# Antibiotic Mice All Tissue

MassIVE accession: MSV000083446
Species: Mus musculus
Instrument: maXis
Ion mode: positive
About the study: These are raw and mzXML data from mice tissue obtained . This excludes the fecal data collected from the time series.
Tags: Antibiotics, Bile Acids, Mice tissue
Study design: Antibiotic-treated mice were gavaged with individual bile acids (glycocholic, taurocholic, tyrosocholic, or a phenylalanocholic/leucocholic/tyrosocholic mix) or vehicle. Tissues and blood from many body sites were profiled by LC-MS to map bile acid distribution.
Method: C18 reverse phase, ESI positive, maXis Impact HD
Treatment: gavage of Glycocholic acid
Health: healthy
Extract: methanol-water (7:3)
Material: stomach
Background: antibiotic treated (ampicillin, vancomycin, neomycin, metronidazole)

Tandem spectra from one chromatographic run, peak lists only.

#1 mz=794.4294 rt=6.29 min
152.0709 [0.09]
216.0622 [0.09]
276.0627 [0.08]
294.0732 [1.00]
295.0736 [0.12]
324.0834 [0.16]
337.2669 [0.05]
342.0950 [0.10]
350.1411 [0.05]
504.1465 [0.09]
516.3080 [0.33]
517.3090 [0.10]
522.1609 [0.04]
540.1671 [0.11]

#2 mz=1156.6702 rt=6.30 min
306.2841 [0.14]
337.2715 [0.75]
338.2840 [0.07]
474.2988 [0.10]
475.3024 [0.11]
476.2722 [0.05]
476.3027 [0.09]
478.2319 [0.08]
478.2940 [1.00]
479.3002 [0.34]
480.3024 [0.11]
480.3358 [0.05]
516.3137 [0.07]
701.3727 [0.06]

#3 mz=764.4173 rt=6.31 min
122.0595 [0.27]
140.0695 [0.30]
152.0700 [0.71]
170.0804 [0.16]
188.0914 [0.20]
220.0369 [0.21]
393.2611 [0.89]
394.2635 [0.21]
500.3118 [0.17]
516.3089 [0.71]
517.3140 [0.22]
518.3225 [1.00]
519.3279 [0.29]
548.3363 [0.17]

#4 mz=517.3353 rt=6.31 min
86.0962 [0.19]
104.1078 [0.68]
105.1077 [0.06]
109.0984 [0.06]
125.0000 [0.14]
146.9828 [0.31]
147.1182 [0.08]
176.9970 [0.11]
184.0724 [1.00]
263.2352 [0.09]
311.2531 [0.12]
457.2310 [0.65]
458.2253 [0.12]
460.2399 [0.07]

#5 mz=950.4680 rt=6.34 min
152.0729 [0.07]
184.0723 [0.35]
294.0700 [0.06]
464.3147 [0.12]
465.3236 [0.09]
520.3418 [0.31]
542.3243 [1.00]
543.3241 [0.32]
544.3313 [0.09]
572.3309 [0.12]
590.3386 [0.18]
591.3557 [0.05]
608.3550 [0.05]
950.4741 [0.07]

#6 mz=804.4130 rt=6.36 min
140.0697 [0.11]
152.0706 [0.22]
188.0916 [0.07]
220.0361 [0.12]
339.2885 [0.75]
340.2922 [0.14]
350.1445 [0.08]
480.3102 [0.06]
540.3083 [0.19]
541.3131 [0.07]
558.3186 [1.00]
559.3221 [0.29]
588.3296 [0.13]
606.3415 [0.14]

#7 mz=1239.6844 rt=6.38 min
438.2999 [0.08]
480.3388 [0.19]
482.3239 [0.42]
516.3090 [0.61]
517.3176 [0.22]
546.3326 [0.09]
564.3214 [0.09]
616.3459 [0.09]
726.3790 [0.17]
744.3871 [0.14]
745.3888 [0.08]
762.4020 [1.00]
763.4068 [0.51]
764.4089 [0.15]

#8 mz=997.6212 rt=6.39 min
104.1045 [0.03]
184.0426 [0.03]
184.0735 [1.00]
185.0793 [0.04]
211.1404 [0.03]
479.2843 [0.03]
480.3462 [0.05]
482.3381 [0.06]
483.3237 [0.03]
500.2947 [0.03]
502.3138 [0.05]
520.2722 [0.04]
520.3375 [0.63]
521.3397 [0.13]

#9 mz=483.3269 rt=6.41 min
86.0935 [0.04]
98.9861 [0.02]
104.1063 [0.34]
105.1102 [0.05]
125.0000 [0.12]
166.0668 [0.02]
181.0260 [0.01]
184.0723 [1.00]
185.0756 [0.06]
258.1132 [0.02]
299.2565 [0.02]
311.2541 [0.02]
405.2397 [0.01]
480.3442 [0.01]

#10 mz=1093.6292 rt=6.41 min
184.0738 [0.71]
478.3252 [0.76]
479.3221 [0.11]
480.3507 [0.14]
482.3283 [0.13]
518.3270 [0.11]
520.2627 [0.16]
520.3384 [1.00]
521.3383 [0.43]
522.3402 [0.10]
526.3066 [0.10]
532.3099 [0.09]
598.3285 [0.10]
616.3474 [0.37]

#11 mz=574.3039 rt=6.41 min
95.0842 [0.01]
98.9827 [0.05]
109.0985 [0.01]
137.1342 [0.01]
155.0086 [0.15]
173.0215 [0.03]
239.2358 [0.04]
257.2440 [0.02]
261.0344 [0.03]
313.2713 [1.00]
314.2753 [0.20]
315.2763 [0.03]
317.0578 [0.01]
335.0733 [0.03]

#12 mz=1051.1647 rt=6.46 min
104.1068 [0.05]
478.2808 [0.04]
504.3226 [0.03]
520.3402 [1.00]
521.3405 [0.24]
522.3391 [0.08]
542.3204 [0.37]
543.3201 [0.07]
544.3361 [0.08]
569.3267 [0.02]
1039.5293 [0.02]
1039.6716 [0.63]
1040.6801 [0.23]
1041.6827 [0.13]

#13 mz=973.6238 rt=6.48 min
104.1066 [0.07]
184.0740 [0.10]
502.3243 [0.04]
503.3387 [0.01]
520.3381 [1.00]
521.3423 [0.25]
522.3417 [0.05]
542.3188 [0.03]

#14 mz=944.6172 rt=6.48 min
86.0929 [0.02]
104.1079 [0.14]
184.0729 [0.25]
229.1510 [0.02]
313.2733 [0.05]
314.2794 [0.03]
462.2905 [0.02]
492.3132 [0.02]
502.3331 [0.04]
520.2352 [0.02]
520.3397 [1.00]
521.3444 [0.29]
522.3243 [0.02]
542.3170 [0.06]

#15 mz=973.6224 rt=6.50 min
104.1046 [0.15]
104.1364 [0.07]
184.0762 [0.25]
202.0661 [0.06]
313.2687 [0.13]
337.2748 [0.08]
402.3187 [0.06]
468.3489 [0.56]
469.3417 [0.30]
520.3378 [1.00]
521.3381 [0.35]
522.3455 [0.08]
542.3134 [0.09]
568.3477 [0.15]

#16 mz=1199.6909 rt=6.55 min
152.0702 [0.02]
206.1018 [0.02]
438.2968 [0.03]
516.3087 [0.18]
517.3075 [0.04]
546.3137 [0.02]
564.3257 [0.20]
565.3320 [0.06]
582.3370 [0.16]
583.3394 [0.04]
600.3483 [1.00]
601.3538 [0.34]
602.3582 [0.07]
1199.6868 [0.02]

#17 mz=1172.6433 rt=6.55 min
152.0709 [0.06]
184.0721 [0.12]
438.3014 [0.05]
516.3038 [0.38]
517.2996 [0.09]
546.3207 [0.05]
564.3320 [0.39]
565.3306 [0.09]
582.3406 [0.18]
583.3313 [0.05]
600.3486 [1.00]
601.3517 [0.33]
602.3525 [0.08]
664.3472 [0.05]

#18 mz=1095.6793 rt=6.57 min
184.0726 [0.29]
185.0778 [0.02]
478.3300 [0.01]
496.3387 [1.00]
497.3418 [0.29]
498.3433 [0.04]
600.3411 [0.02]
642.3632 [0.05]
643.3557 [0.01]

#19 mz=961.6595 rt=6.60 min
104.1060 [0.10]
184.0723 [0.52]
313.2726 [0.63]
314.2777 [0.13]
436.2813 [0.31]
454.2921 [1.00]
455.2953 [0.15]
466.3296 [0.34]
467.3304 [0.13]
496.3363 [0.36]
497.3449 [0.11]
506.3583 [0.18]
508.3387 [0.07]
961.6613 [0.09]

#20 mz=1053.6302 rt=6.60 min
152.0730 [0.07]
188.0923 [0.07]
313.2713 [0.27]
314.2756 [0.09]
436.2762 [0.24]
454.2899 [1.00]
455.2930 [0.28]
516.3060 [0.51]
517.3125 [0.17]
546.3210 [0.09]
564.3284 [0.21]
582.3439 [0.23]
600.3496 [0.59]
601.3515 [0.19]

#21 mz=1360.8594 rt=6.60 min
184.0707 [0.01]
313.2756 [0.02]
436.2776 [0.05]
454.2906 [1.00]
455.2938 [0.24]
456.2986 [0.05]
907.4850 [0.01]
907.5755 [0.16]
908.5764 [0.07]
909.5859 [0.02]

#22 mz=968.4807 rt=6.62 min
152.0703 [0.15]
220.0363 [0.07]
341.3025 [0.22]
454.2921 [0.07]
482.3222 [0.22]
518.3214 [0.09]
560.3322 [1.00]
561.3358 [0.34]
590.3430 [0.25]
591.3469 [0.08]
608.3550 [0.18]
609.3589 [0.08]
644.3715 [0.07]
968.4766 [0.17]

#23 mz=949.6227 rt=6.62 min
184.0724 [1.00]
185.0788 [0.04]
186.0728 [0.03]
313.2773 [0.07]
314.2748 [0.03]
436.2868 [0.02]
454.2469 [0.02]
454.2936 [0.10]
455.3008 [0.03]
478.3320 [0.05]
494.3307 [0.03]
496.3372 [0.69]
497.3425 [0.22]
498.3358 [0.03]

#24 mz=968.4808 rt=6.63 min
170.0815 [0.07]
220.0332 [0.08]
341.3055 [0.19]
464.3090 [0.06]
482.3259 [0.20]
542.3220 [0.13]
560.3361 [1.00]
561.3350 [0.32]
562.3365 [0.08]
590.3480 [0.20]
591.3506 [0.07]
608.3548 [0.17]
609.3652 [0.07]
968.4833 [0.18]

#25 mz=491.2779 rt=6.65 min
95.0857 [0.19]
104.1053 [0.32]
124.9951 [0.13]
135.1181 [0.06]
155.0124 [0.34]
184.0717 [1.00]
193.1278 [0.06]
195.0081 [0.07]
258.1156 [0.07]
338.2733 [0.06]
351.2939 [0.05]
429.2471 [0.06]
431.1885 [0.06]
489.3355 [0.09]

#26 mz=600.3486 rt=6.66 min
122.0587 [0.60]
134.0626 [0.18]
140.0673 [0.10]
152.0681 [0.11]
155.0089 [0.17]
188.0908 [1.00]
206.0996 [0.11]
220.0365 [0.47]
221.0432 [0.15]
276.0592 [0.27]
339.2855 [0.56]
340.2907 [0.13]
516.3100 [0.46]
517.3123 [0.26]

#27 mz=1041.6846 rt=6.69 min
104.1062 [0.24]
184.0736 [0.20]
496.2736 [0.07]
496.3373 [1.00]
497.3445 [0.26]
498.3660 [0.06]
518.3089 [0.05]
528.3337 [0.03]
546.2654 [0.05]
546.3557 [0.96]
547.3510 [0.26]
548.3668 [0.08]
599.4273 [0.07]
1041.6810 [0.22]

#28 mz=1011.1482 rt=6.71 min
104.1058 [0.32]
496.2215 [0.03]
496.3381 [1.00]
497.3423 [0.28]
498.3479 [0.05]
510.3479 [0.03]
518.3229 [0.91]
519.3228 [0.22]
520.3303 [0.06]
522.3551 [0.03]
527.3143 [0.03]
992.6467 [0.03]
992.6813 [0.03]
1011.1546 [0.06]

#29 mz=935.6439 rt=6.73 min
104.1070 [0.13]
184.0714 [0.15]
339.2903 [0.01]
455.3011 [0.01]
478.3338 [0.03]
480.3055 [0.02]
496.2264 [0.01]
496.3383 [1.00]
497.2670 [0.01]
497.3421 [0.28]
498.3462 [0.06]
518.3077 [0.01]

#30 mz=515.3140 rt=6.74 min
86.0967 [0.02]
104.1063 [0.56]
105.1120 [0.02]
146.9808 [0.10]
184.0730 [0.04]
240.1018 [0.02]
313.2718 [0.06]
459.1691 [0.02]
459.2459 [1.00]
460.2513 [0.07]
478.2578 [0.02]
478.3273 [0.03]
491.1850 [0.03]
496.3270 [0.02]

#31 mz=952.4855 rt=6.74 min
152.0717 [0.21]
184.0736 [0.11]
220.0342 [0.07]
339.2966 [0.08]
466.3279 [0.11]
496.3400 [0.20]
497.3293 [0.08]
544.3354 [1.00]
545.3384 [0.34]
546.3407 [0.12]
574.3529 [0.16]
575.3426 [0.08]
592.3585 [0.10]
593.3542 [0.09]

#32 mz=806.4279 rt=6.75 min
140.0722 [0.07]
152.0700 [0.22]
188.0922 [0.07]
220.0367 [0.09]
341.3040 [0.66]
342.3069 [0.13]
350.1418 [0.07]
438.2974 [0.07]
482.3251 [0.07]
542.3208 [0.16]
560.3340 [1.00]
561.3373 [0.29]
590.3452 [0.19]
608.3569 [0.10]

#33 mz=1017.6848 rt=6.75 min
104.1062 [0.12]
184.0727 [0.90]
185.0776 [0.06]
438.2978 [0.07]
478.3239 [0.03]
496.3377 [1.00]
497.3406 [0.26]
498.3445 [0.04]
518.3245 [0.04]
520.3323 [0.04]
522.3542 [0.83]
523.3580 [0.24]
625.4496 [0.04]
1017.6855 [0.34]

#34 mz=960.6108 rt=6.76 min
184.0731 [1.00]
185.0759 [0.06]
339.2885 [0.33]
340.2950 [0.07]
419.2555 [0.06]
438.2957 [0.10]
462.2973 [0.16]
480.3082 [0.93]
481.3122 [0.23]
482.3195 [0.06]
520.3361 [0.06]
522.3546 [0.98]
523.3583 [0.26]
524.3585 [0.06]

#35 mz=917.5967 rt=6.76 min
216.0621 [0.03]
266.2836 [0.03]
284.2940 [0.03]
339.2881 [0.42]
340.2918 [0.09]
419.2534 [0.04]
420.2857 [0.03]
438.2966 [0.51]
439.2999 [0.10]
462.2966 [0.20]
463.3018 [0.04]
480.3070 [1.00]
481.3098 [0.24]
482.3143 [0.06]

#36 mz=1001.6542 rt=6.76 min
104.1053 [0.03]
184.0320 [0.03]
184.0725 [1.00]
185.0752 [0.05]
480.3103 [0.09]
496.3353 [0.04]
504.3398 [0.06]
518.3191 [0.06]
520.3437 [0.05]
521.3449 [0.03]
522.2647 [0.04]
522.3525 [0.67]
523.3575 [0.17]
524.3513 [0.06]

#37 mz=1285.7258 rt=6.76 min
376.1300 [0.16]
438.3009 [0.58]
439.2928 [0.27]
480.3104 [0.52]
481.3091 [0.21]
496.3427 [0.10]
560.3357 [0.22]
604.3229 [0.20]
806.4287 [1.00]
807.4335 [0.45]
832.4072 [0.18]
850.4061 [0.31]
851.4093 [0.15]
917.5972 [0.12]

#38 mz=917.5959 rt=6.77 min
216.0609 [0.04]
266.2822 [0.03]
284.2938 [0.04]
339.2876 [0.53]
340.2935 [0.13]
419.2540 [0.05]
420.2839 [0.07]
438.2957 [0.61]
439.3000 [0.17]
462.2981 [0.20]
463.3022 [0.05]
480.3065 [1.00]
481.3106 [0.24]
482.3192 [0.06]

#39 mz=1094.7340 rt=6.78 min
438.2965 [1.00]
439.3000 [0.25]
440.3028 [0.05]
875.5850 [0.20]
876.5876 [0.10]
877.5984 [0.03]

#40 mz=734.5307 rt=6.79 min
142.0254 [0.02]
155.0104 [0.04]
198.0533 [0.03]
266.2838 [0.38]
267.2875 [0.05]
284.2955 [0.21]
285.2966 [0.04]
364.2602 [0.07]
395.2593 [0.03]
420.2861 [0.17]
421.2849 [0.04]
438.2983 [1.00]
439.3017 [0.23]
440.3024 [0.03]

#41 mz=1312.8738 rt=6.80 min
438.2959 [1.00]
439.2979 [0.25]
440.3007 [0.06]
875.4836 [0.03]
875.5859 [0.69]
876.5874 [0.29]
877.5950 [0.10]
878.6047 [0.01]

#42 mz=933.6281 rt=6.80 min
104.1067 [0.08]
184.0729 [0.14]
185.0782 [0.01]
258.1043 [0.01]
438.2964 [0.02]
464.3180 [0.01]
478.3296 [0.03]
496.3388 [1.00]
497.3429 [0.28]
498.3423 [0.03]

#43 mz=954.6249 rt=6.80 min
258.1091 [0.11]
259.1138 [0.02]
266.2820 [0.06]
284.2927 [0.05]
395.2521 [0.03]
420.2843 [0.08]
438.2955 [1.00]
439.2997 [0.24]
440.3048 [0.04]
480.3443 [0.03]
481.3472 [0.03]
518.3181 [0.04]
520.3351 [0.02]
522.3522 [0.10]

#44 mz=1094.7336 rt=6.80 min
258.1151 [0.07]
438.2952 [1.00]
439.2898 [0.17]
440.3064 [0.10]
496.3408 [0.07]
522.3307 [0.07]
522.3629 [0.14]
556.2851 [0.05]
576.3264 [0.09]
656.3767 [0.05]
875.5808 [0.13]
876.5924 [0.05]

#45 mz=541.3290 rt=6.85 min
86.0943 [0.02]
104.1063 [0.52]
105.1082 [0.02]
146.9824 [0.06]
184.0691 [0.02]
240.0982 [0.03]
339.2909 [0.07]
475.1959 [0.02]
485.1797 [0.04]
485.2624 [1.00]
486.2680 [0.05]
504.2807 [0.03]
504.3420 [0.04]
505.3454 [0.01]

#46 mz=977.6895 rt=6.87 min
104.1061 [0.36]
184.0732 [0.08]
443.2494 [0.04]
480.3448 [1.00]
481.3473 [0.31]
482.3577 [0.26]
483.3602 [0.07]
494.3586 [0.06]
496.3394 [0.89]
497.3418 [0.26]
502.3271 [0.55]
503.3280 [0.10]
975.6766 [0.28]
977.6922 [0.09]

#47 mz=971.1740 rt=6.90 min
104.1056 [0.09]
464.3160 [0.04]
480.3418 [1.00]
481.3443 [0.30]
482.3556 [0.17]
483.3542 [0.05]
496.3368 [0.10]
502.3230 [0.23]
503.3281 [0.09]
506.3214 [0.04]
510.3541 [0.07]
959.6695 [0.15]
960.6743 [0.10]
961.6796 [0.03]

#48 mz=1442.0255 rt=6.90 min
480.3445 [0.28]
481.3462 [0.07]
482.3562 [0.03]
583.4433 [0.04]
959.6797 [1.00]
960.5011 [0.01]
960.6828 [0.56]
961.6916 [0.22]
962.6963 [0.07]
963.7001 [0.02]
981.6716 [0.02]
1001.6946 [0.01]
1439.0302 [0.04]
1440.0074 [0.05]

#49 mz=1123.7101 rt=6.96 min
104.1109 [0.02]
480.2359 [0.02]
480.3419 [1.00]
481.3476 [0.16]
482.3567 [0.15]
483.2897 [0.01]
483.3661 [0.02]
522.3492 [0.02]
560.3339 [0.03]
608.3474 [0.02]
644.3728 [0.08]
645.3873 [0.03]
670.3431 [0.02]
1121.5602 [0.02]

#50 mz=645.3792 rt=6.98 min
122.0595 [0.12]
140.0696 [0.11]
152.0699 [0.16]
170.0804 [0.08]
188.0908 [0.45]
206.1012 [0.08]
220.0368 [0.10]
294.0735 [0.08]
341.3035 [1.00]
342.3071 [0.24]
542.3220 [0.10]
543.3291 [0.04]
560.3341 [0.16]
561.3357 [0.05]

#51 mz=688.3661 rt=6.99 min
88.0407 [0.07]
120.0443 [0.16]
122.0544 [0.06]
124.0389 [0.08]
150.0533 [0.12]
166.0502 [0.96]
167.0495 [0.06]
168.0686 [0.09]
184.0654 [0.10]
196.0597 [0.54]
214.0703 [1.00]
232.0812 [0.36]
341.3029 [0.68]
342.3037 [0.14]

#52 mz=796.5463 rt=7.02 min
104.1064 [0.63]
184.0713 [0.21]
443.2554 [0.64]
444.2584 [0.17]
473.2668 [0.12]
480.3402 [0.07]
502.2744 [0.15]
502.3271 [1.00]
503.3300 [0.30]
504.3414 [0.16]
532.3443 [0.28]
548.3714 [0.10]
549.3773 [0.06]
570.3479 [0.13]

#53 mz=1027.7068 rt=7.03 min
104.1073 [0.25]
184.0725 [0.11]
480.3412 [1.00]
481.3405 [0.23]
482.3565 [0.16]
506.3587 [0.07]
510.3557 [0.10]
518.3226 [0.06]
522.3599 [0.08]
530.3617 [0.07]
532.3339 [0.15]
548.3703 [0.80]
549.3741 [0.34]
1027.7081 [0.33]

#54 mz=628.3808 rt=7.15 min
106.0650 [0.08]
122.0593 [0.72]
134.0597 [0.13]
140.0692 [0.20]
152.0694 [0.38]
170.0795 [0.09]
188.0909 [1.00]
189.0945 [0.09]
206.1014 [0.11]
220.0361 [0.47]
250.0465 [0.07]
276.0621 [0.34]
544.3390 [0.50]
545.3383 [0.13]

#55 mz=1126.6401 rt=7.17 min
106.0488 [0.14]
260.0443 [0.05]
341.3019 [0.44]
342.3089 [0.09]
343.3108 [0.02]
421.2719 [0.16]
422.2787 [0.06]
496.3338 [0.03]
508.3031 [0.24]
509.3044 [0.07]
526.2321 [0.05]
526.3138 [1.00]
527.3124 [0.25]
528.3229 [0.06]

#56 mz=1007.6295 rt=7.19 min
216.0612 [0.02]
341.2456 [0.01]
341.3048 [0.32]
342.3106 [0.09]
421.2692 [0.05]
464.3145 [0.18]
465.3159 [0.05]
480.3423 [0.04]
482.3244 [1.00]
483.3290 [0.21]
484.3357 [0.03]
508.3080 [0.02]
522.3516 [0.02]
526.3115 [0.06]

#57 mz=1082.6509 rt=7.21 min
299.1391 [0.02]
310.3046 [0.02]
313.1518 [0.05]
341.3039 [0.28]
342.2287 [0.01]
342.3065 [0.06]
421.2615 [0.02]
464.3139 [0.18]
465.3124 [0.06]
482.3214 [1.00]
483.2473 [0.02]
483.3244 [0.24]
484.3273 [0.03]
485.3339 [0.01]

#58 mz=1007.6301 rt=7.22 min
184.0732 [0.03]
216.0625 [0.02]
341.3049 [0.37]
342.3091 [0.10]
421.2703 [0.04]
464.3131 [0.19]
465.3200 [0.05]
482.3231 [1.00]
483.3266 [0.24]
484.3290 [0.04]
522.3558 [0.03]
524.3731 [0.04]
525.3754 [0.02]
526.3153 [0.05]

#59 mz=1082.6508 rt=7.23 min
216.0689 [0.02]
310.3087 [0.04]
341.3047 [0.24]
342.3088 [0.07]
421.2708 [0.03]
464.3092 [0.17]
465.3172 [0.04]
466.3163 [0.03]
480.3374 [0.03]
482.3227 [1.00]
483.2313 [0.01]
483.3290 [0.23]
484.3337 [0.06]
527.3189 [0.01]

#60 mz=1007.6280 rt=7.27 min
184.0718 [0.70]
216.0601 [0.08]
341.3044 [0.50]
342.2991 [0.10]
464.3135 [0.21]
465.3158 [0.06]
480.3452 [0.22]
481.3461 [0.10]
482.2523 [0.09]
482.3250 [1.00]
483.3264 [0.25]
524.3718 [0.51]
525.3710 [0.13]
526.3152 [0.08]

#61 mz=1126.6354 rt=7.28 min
106.0501 [0.18]
184.0721 [0.18]
260.0464 [0.03]
341.3030 [0.50]
342.3082 [0.21]
421.2721 [0.13]
422.2753 [0.06]
508.3015 [0.27]
509.3043 [0.09]
524.3724 [0.36]
525.3746 [0.10]
526.3166 [1.00]
527.3210 [0.27]
528.3143 [0.06]

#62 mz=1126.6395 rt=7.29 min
106.0515 [0.14]
184.0747 [0.13]
260.0506 [0.08]
341.3052 [0.40]
342.3066 [0.12]
354.2981 [0.05]
421.2712 [0.26]
422.2734 [0.05]
508.3072 [0.17]
509.3056 [0.10]
524.3708 [0.24]
525.3699 [0.06]
526.3113 [1.00]
527.3176 [0.22]

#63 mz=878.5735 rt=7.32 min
88.0387 [0.04]
106.0488 [0.16]
155.0094 [0.06]
242.0428 [0.04]
260.0525 [0.11]
341.3041 [1.00]
342.3082 [0.20]
354.3007 [0.10]
421.2729 [0.32]
422.2701 [0.06]
508.3038 [0.17]
509.3080 [0.06]
526.3131 [0.33]
527.3173 [0.10]

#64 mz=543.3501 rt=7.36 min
86.0962 [0.03]
104.1074 [0.51]
105.1112 [0.02]
146.9812 [0.07]
240.0997 [0.02]
341.3060 [0.06]
477.2309 [0.01]
487.2834 [1.00]
488.2878 [0.06]
506.2935 [0.01]
506.3638 [0.06]
507.3645 [0.01]
543.3510 [0.02]

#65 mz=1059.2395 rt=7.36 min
104.1065 [0.07]
506.3672 [0.03]
524.3774 [1.00]
525.3195 [0.03]
525.3793 [0.42]
526.3803 [0.10]
546.2757 [0.05]
546.3619 [0.35]
547.3597 [0.12]
628.4858 [0.03]
1047.7404 [0.65]
1048.7548 [0.43]
1049.7726 [0.18]
1050.7617 [0.03]

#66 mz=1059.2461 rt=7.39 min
104.0884 [0.03]
104.1092 [0.03]
524.2635 [0.04]
524.3805 [1.00]
525.3843 [0.30]
526.3804 [0.04]
546.3646 [0.24]
547.3738 [0.08]
1047.5071 [0.03]
1047.7521 [0.46]
1048.7568 [0.24]
1049.6625 [0.03]
1049.7842 [0.10]
1050.8060 [0.02]

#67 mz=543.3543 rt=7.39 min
86.0976 [0.01]
104.1079 [0.53]
105.1140 [0.01]
146.9841 [0.07]
240.1032 [0.02]
341.3081 [0.07]
443.2629 [0.01]
487.2866 [1.00]
488.2901 [0.06]
506.3061 [0.02]
506.3688 [0.03]

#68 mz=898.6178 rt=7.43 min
104.1057 [0.17]
342.0341 [0.02]
394.1245 [0.02]
438.2900 [0.02]
466.3392 [0.05]
467.3154 [0.03]
487.2761 [0.18]
488.2856 [0.05]
489.2883 [0.02]
524.3705 [0.03]
546.3567 [1.00]
547.3600 [0.21]
548.3604 [0.07]
579.3297 [0.02]

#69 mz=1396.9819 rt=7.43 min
466.2402 [0.03]
466.3321 [1.00]
467.3341 [0.22]
468.3393 [0.06]
524.3817 [0.07]
525.3688 [0.04]
931.6581 [0.70]
931.7646 [0.03]
932.6618 [0.33]
932.7817 [0.02]
933.6597 [0.19]
934.6567 [0.04]
1396.9857 [0.02]

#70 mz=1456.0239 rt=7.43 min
466.3281 [0.16]
467.3352 [0.05]
497.3383 [0.02]
522.3541 [0.01]
523.2862 [0.01]
524.2369 [0.02]
524.3730 [1.00]
525.3757 [0.30]
526.3780 [0.07]
546.3604 [0.02]
931.6449 [0.02]
989.6776 [0.02]
991.6104 [0.02]
1047.7280 [0.02]

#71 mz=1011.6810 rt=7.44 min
104.1075 [0.16]
124.9897 [0.04]
184.0688 [0.07]
487.2829 [0.09]
488.2895 [0.04]
488.3296 [0.05]
520.3234 [0.04]
524.3696 [0.25]
525.3810 [0.06]
546.3566 [1.00]
547.3587 [0.29]
548.3011 [0.05]
548.3730 [0.08]
550.3867 [0.07]

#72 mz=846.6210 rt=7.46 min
86.0958 [0.04]
104.1066 [0.72]
105.1049 [0.04]
168.0523 [0.05]
184.0700 [0.09]
341.3068 [0.07]
487.2175 [0.05]
487.2819 [0.29]
488.2847 [0.06]
544.3355 [0.10]
546.3521 [1.00]
547.2872 [0.05]
547.3552 [0.25]
548.3636 [0.08]

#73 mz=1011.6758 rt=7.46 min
104.1036 [0.23]
184.0751 [0.07]
487.2867 [0.10]
496.3539 [0.04]
524.3762 [0.09]
525.3760 [0.05]
544.3456 [0.07]
546.3533 [1.00]
547.3575 [0.19]
548.3063 [0.10]
548.3631 [0.07]
549.3097 [0.06]
550.3925 [0.21]
600.4001 [0.05]

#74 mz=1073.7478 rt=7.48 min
104.1070 [0.19]
184.0721 [0.22]
524.3672 [0.91]
525.3774 [0.31]
526.3773 [0.06]
546.3528 [0.17]
547.3556 [0.08]
550.3884 [1.00]
551.3842 [0.26]
552.3972 [0.07]
572.3677 [0.16]
573.3781 [0.07]
628.4790 [0.07]
1073.7549 [0.36]

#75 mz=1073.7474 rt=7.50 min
104.1065 [0.24]
184.0722 [0.12]
506.3619 [0.04]
522.3636 [0.03]
524.3689 [0.60]
525.3764 [0.19]
526.3814 [0.03]
546.3686 [0.04]
547.3594 [0.04]
550.3865 [1.00]
551.3902 [0.23]
552.3939 [0.06]
572.3671 [0.12]
1073.7549 [0.27]

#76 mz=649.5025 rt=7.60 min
119.0830 [0.02]
162.8866 [0.03]
184.0764 [0.03]
197.1364 [0.03]
260.2113 [0.03]
321.1400 [0.03]
321.2405 [1.00]
322.2412 [0.16]
323.2162 [0.03]
324.2855 [0.03]
351.2513 [0.14]
352.2492 [0.03]
380.0872 [0.03]
632.4674 [0.03]

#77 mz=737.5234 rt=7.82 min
245.2268 [0.27]
263.2372 [0.65]
264.2436 [0.12]
337.2736 [0.21]
355.2852 [0.13]
377.2669 [0.51]
378.2687 [1.00]
379.2719 [0.92]
380.2729 [0.28]
383.2458 [0.15]
409.2011 [0.16]
411.2027 [0.45]
412.2094 [0.12]
413.2013 [0.24]

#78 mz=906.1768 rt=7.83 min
369.3433 [0.02]
374.2596 [1.00]
374.7602 [0.42]
375.2607 [0.16]
375.7646 [0.04]
376.2707 [0.02]
394.7745 [0.03]
413.1965 [0.02]
549.3043 [0.01]
551.3964 [0.67]
551.8995 [0.38]
552.4034 [0.18]
552.9104 [0.01]
553.3992 [0.02]

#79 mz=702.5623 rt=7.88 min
184.0716 [0.03]
347.2558 [0.03]
348.1819 [0.01]
348.2121 [0.01]
348.2869 [1.00]
349.2911 [0.20]
350.2913 [0.01]
363.2529 [0.01]
377.2666 [0.51]
378.2707 [0.12]
379.2700 [0.02]

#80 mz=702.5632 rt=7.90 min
184.0725 [0.04]
347.2560 [0.07]
348.2870 [1.00]
349.2897 [0.23]
350.2912 [0.03]
351.2520 [0.01]
377.2638 [0.45]
378.2684 [0.11]
379.2679 [0.02]

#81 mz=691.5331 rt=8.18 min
124.1260 [0.05]
184.0266 [0.05]
184.0572 [0.05]
184.0817 [0.07]
223.1292 [0.05]
239.2346 [0.29]
254.9896 [0.05]
313.2735 [0.26]
314.2717 [0.13]
358.2688 [0.07]
362.2644 [0.05]
363.2883 [0.16]
379.2582 [0.12]
691.5289 [1.00]

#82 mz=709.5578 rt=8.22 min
184.0726 [0.02]
349.2014 [0.01]
349.2672 [0.03]
350.2695 [0.02]
351.2274 [0.01]
353.2649 [1.00]
354.1959 [0.01]
354.2702 [0.21]
355.2744 [0.04]
379.1924 [0.01]
379.2815 [0.71]
380.2867 [0.19]
381.2816 [0.01]

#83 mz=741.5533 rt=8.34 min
184.0723 [0.15]
248.2442 [0.03]
265.2536 [0.09]
339.2888 [0.04]
357.2998 [0.05]
379.2810 [0.51]
380.2856 [1.00]
381.2871 [0.79]
382.2898 [0.22]
383.2977 [0.04]
385.2630 [0.04]
413.2162 [0.12]
414.2253 [0.04]
415.2151 [0.05]

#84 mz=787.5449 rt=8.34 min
104.1068 [0.04]
184.0324 [0.04]
184.0739 [0.95]
185.0876 [0.03]
276.0680 [0.02]
337.2700 [0.04]
375.2267 [0.04]
431.2518 [1.00]
432.2610 [0.22]
433.2691 [0.47]
434.2713 [0.06]
480.3475 [0.04]
606.5551 [0.02]
784.5505 [0.03]

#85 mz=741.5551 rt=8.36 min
184.0728 [0.50]
265.2519 [0.15]
306.2798 [0.09]
339.2887 [0.17]
357.2978 [0.08]
379.2791 [0.65]
380.2863 [1.00]
381.2876 [0.96]
382.2877 [0.20]
385.2586 [0.07]
387.1762 [0.06]
413.2191 [0.23]
414.2231 [0.05]
415.2192 [0.09]

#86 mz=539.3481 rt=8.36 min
102.0529 [0.05]
102.0892 [0.19]
123.1149 [0.08]
184.0756 [0.08]
184.1666 [0.05]
205.1956 [0.05]
283.2625 [0.54]
284.2486 [0.05]
340.3195 [0.96]
341.2856 [0.05]
341.3248 [0.26]
409.2837 [0.17]
522.3352 [0.05]
539.3470 [1.00]

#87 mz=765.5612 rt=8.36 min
80.9523 [0.05]
112.9999 [0.36]
121.1060 [0.07]
169.0262 [0.93]
184.0732 [1.00]
187.0398 [0.08]
265.2472 [0.06]
349.2378 [0.05]
379.2841 [0.15]
380.2797 [0.06]
405.2979 [0.13]
408.3134 [0.09]
409.2683 [0.12]
480.3424 [0.07]

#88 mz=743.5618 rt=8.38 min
51.9049 [0.03]
169.1029 [0.02]
184.0717 [1.00]
185.0770 [0.03]
186.0756 [0.03]
214.0682 [0.03]
233.0574 [0.02]
247.2381 [0.03]
286.9669 [0.02]
306.2753 [0.03]
320.2661 [0.02]
379.2750 [0.04]
387.1782 [0.02]
743.5648 [0.20]

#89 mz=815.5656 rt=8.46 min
113.0048 [0.02]
169.0271 [0.04]
184.0719 [0.47]
185.0768 [0.03]
222.2311 [0.01]
327.3794 [0.01]
336.9947 [0.02]
364.9979 [0.01]
405.3030 [0.02]
419.2764 [1.00]
420.2795 [0.22]
421.2785 [0.06]
509.2970 [0.01]
618.2369 [0.02]

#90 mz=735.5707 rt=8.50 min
184.0718 [0.61]
185.0804 [0.05]
203.0123 [0.04]
215.0363 [0.04]
350.3133 [0.08]
359.2067 [0.04]
376.2197 [0.04]
377.2652 [0.70]
378.2714 [0.14]
379.2829 [1.00]
380.2828 [0.39]
381.2791 [0.06]
404.3008 [0.07]
405.3010 [0.10]

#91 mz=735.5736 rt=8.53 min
104.1054 [0.10]
184.0715 [0.72]
328.2998 [0.05]
339.2878 [0.04]
375.2512 [0.07]
377.2690 [0.44]
378.2696 [0.28]
379.2804 [1.00]
379.3756 [0.05]
380.2853 [0.10]
389.2663 [0.04]
391.2453 [0.05]
449.2938 [0.06]
480.3369 [0.07]
